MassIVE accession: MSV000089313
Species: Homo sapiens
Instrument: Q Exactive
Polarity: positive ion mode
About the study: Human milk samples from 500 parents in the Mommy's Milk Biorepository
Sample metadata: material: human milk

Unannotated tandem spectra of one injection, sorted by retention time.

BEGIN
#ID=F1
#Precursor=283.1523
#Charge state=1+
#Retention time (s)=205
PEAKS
51.996  5.4
63.889  7.2
80.948  44.6
90.977  12.4
165.838  6.7
283.152  100.0
END

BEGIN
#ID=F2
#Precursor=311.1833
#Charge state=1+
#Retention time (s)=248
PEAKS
68.954  3.6
90.977  4.4
95.049  3.7
139.163  3.7
156.011  7.9
156.077  8.5
186.038  7.7
216.167  4.5
243.104  4.5
262.715  4.6
275.164  4.1
311.183  100.0
END

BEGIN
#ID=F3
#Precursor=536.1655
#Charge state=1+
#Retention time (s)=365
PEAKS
73.047  35.8
91.057  29.6
149.045  51.0
150.044  3.0
167.056  49.8
168.055  3.6
221.085  5.6
223.064  5.6
225.043  9.3
239.095  8.2
281.051  29.0
282.051  5.7
283.031  7.5
284.031  2.4
299.062  100.0
300.062  22.5
301.059  7.0
344.977  11.7
345.976  3.9
359.028  4.6
415.037  2.5
END

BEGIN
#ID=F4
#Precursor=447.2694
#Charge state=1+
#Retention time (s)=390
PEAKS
68.064  2.6
69.070  3.0
81.070  4.4
90.977  60.7
91.890  5.8
91.892  7.4
95.085  3.3
100.942  2.6
111.103  2.9
133.086  2.9
138.132  3.0
139.832  2.6
160.856  2.6
209.132  2.9
219.804  2.9
306.942  2.9
329.299  2.9
379.257  3.5
379.282  100.0
380.285  23.6
398.895  3.2
410.741  3.4
439.287  3.1
END

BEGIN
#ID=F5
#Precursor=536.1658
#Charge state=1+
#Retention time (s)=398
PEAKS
73.047  16.0
91.058  17.4
149.045  37.2
150.044  2.9
167.056  36.5
168.054  2.7
221.085  6.3
223.064  6.4
225.043  5.7
239.095  8.2
281.051  27.0
282.052  5.7
283.031  5.3
299.062  100.0
300.062  23.7
301.059  8.1
344.977  9.3
345.977  3.1
359.029  6.2
360.029  2.4
415.037  7.1
416.038  2.4
END

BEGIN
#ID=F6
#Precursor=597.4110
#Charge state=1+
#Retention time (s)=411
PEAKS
80.998  2.4
91.891  6.1
91.893  3.7
97.014  2.4
169.050  3.6
179.034  22.3
200.107  3.2
202.123  3.7
204.139  2.8
206.081  5.9
230.118  100.0
231.121  15.3
232.133  13.7
246.113  4.0
248.129  3.1
256.098  2.9
258.113  3.8
260.092  5.7
260.128  3.0
274.108  8.8
275.111  2.7
276.123  41.0
277.127  3.1
290.852  2.4
292.118  3.2
294.134  7.2
302.103  36.8
303.105  3.2
320.113  13.0
322.128  11.0
330.170  4.1
332.186  18.2
333.190  4.8
376.175  7.8
432.238  6.3
433.242  3.8
END

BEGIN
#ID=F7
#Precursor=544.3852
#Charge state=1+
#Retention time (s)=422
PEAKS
57.070  3.0
77.973  2.2
91.892  6.2
133.065  8.3
137.829  2.3
151.075  4.3
161.060  20.7
163.076  3.3
179.070  17.3
183.065  7.7
185.081  11.0
189.054  9.3
190.058  2.6
197.081  9.8
200.781  2.0
207.065  25.0
225.076  100.0
226.079  12.2
237.944  2.7
258.905  2.2
263.127  4.1
268.949  2.2
273.063  2.3
281.138  18.0
355.212  4.3
411.274  2.4
493.586  2.7
520.655  2.3
535.393  2.7
END

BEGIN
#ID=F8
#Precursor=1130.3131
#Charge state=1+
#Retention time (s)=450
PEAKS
68.991  6.6
73.047  64.0
75.027  9.1
91.057  100.0
91.892  28.0
91.972  6.1
144.174  7.5
149.045  37.5
167.056  55.9
169.052  6.1
186.004  7.1
221.085  44.8
222.086  11.2
225.043  64.1
239.095  71.6
240.096  14.0
241.092  10.5
281.051  12.2
282.052  7.6
285.010  15.6
286.010  9.5
299.062  53.7
300.062  24.0
301.059  15.1
355.070  37.6
356.070  24.7
357.067  14.5
359.028  23.9
360.029  14.5
394.210  7.4
432.444  8.0
574.925  10.4
593.702  7.4
771.146  8.4
779.417  9.1
796.258  10.6
END

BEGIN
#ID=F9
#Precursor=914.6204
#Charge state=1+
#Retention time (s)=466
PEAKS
163.075  11.9
181.050  18.7
207.065  20.4
219.065  18.1
251.107  15.0
267.102  28.1
269.118  17.6
275.128  19.1
295.097  50.4
297.112  19.8
299.091  12.5
313.108  24.8
315.123  17.4
323.092  30.4
325.107  19.1
329.138  14.4
341.102  53.5
343.117  27.4
359.113  43.5
369.096  32.8
371.114  12.0
387.108  100.0
388.112  25.3
389.123  20.4
397.165  27.4
405.118  33.6
415.102  13.5
415.175  11.5
425.161  13.4
433.113  36.3
443.170  42.2
451.123  41.6
461.181  16.1
499.233  16.2
507.187  14.1
517.245  14.4
END

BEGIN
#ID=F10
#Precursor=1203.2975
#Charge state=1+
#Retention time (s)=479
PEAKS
73.047  51.8
91.057  100.0
92.061  5.0
120.870  3.7
128.091  3.0
149.045  31.9
167.056  45.8
201.035  3.1
221.085  33.8
225.043  37.1
226.043  3.7
227.022  10.4
227.039  4.4
239.095  42.8
240.096  8.6
249.070  3.4
281.052  13.8
283.030  4.6
285.010  16.7
287.009  3.2
299.062  54.3
300.062  9.3
301.057  3.4
341.018  4.3
344.977  5.3
355.071  16.2
356.070  3.5
359.029  15.6
429.088  4.5
442.739  3.3
456.329  3.7
505.755  3.3
956.375  3.7
1014.264  3.9
1058.456  3.6
1166.273  3.9
END

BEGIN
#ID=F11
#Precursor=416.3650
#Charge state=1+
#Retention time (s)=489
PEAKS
58.985  2.0
91.892  2.3
119.109  2.6
123.080  2.7
135.081  4.4
141.074  2.3
149.096  3.4
150.068  16.2
151.076  100.0
152.078  13.7
152.084  4.7
164.083  4.2
165.092  2.7
177.091  7.4
191.107  25.7
192.110  4.2
205.123  6.2
225.245  2.2
416.365  43.8
END
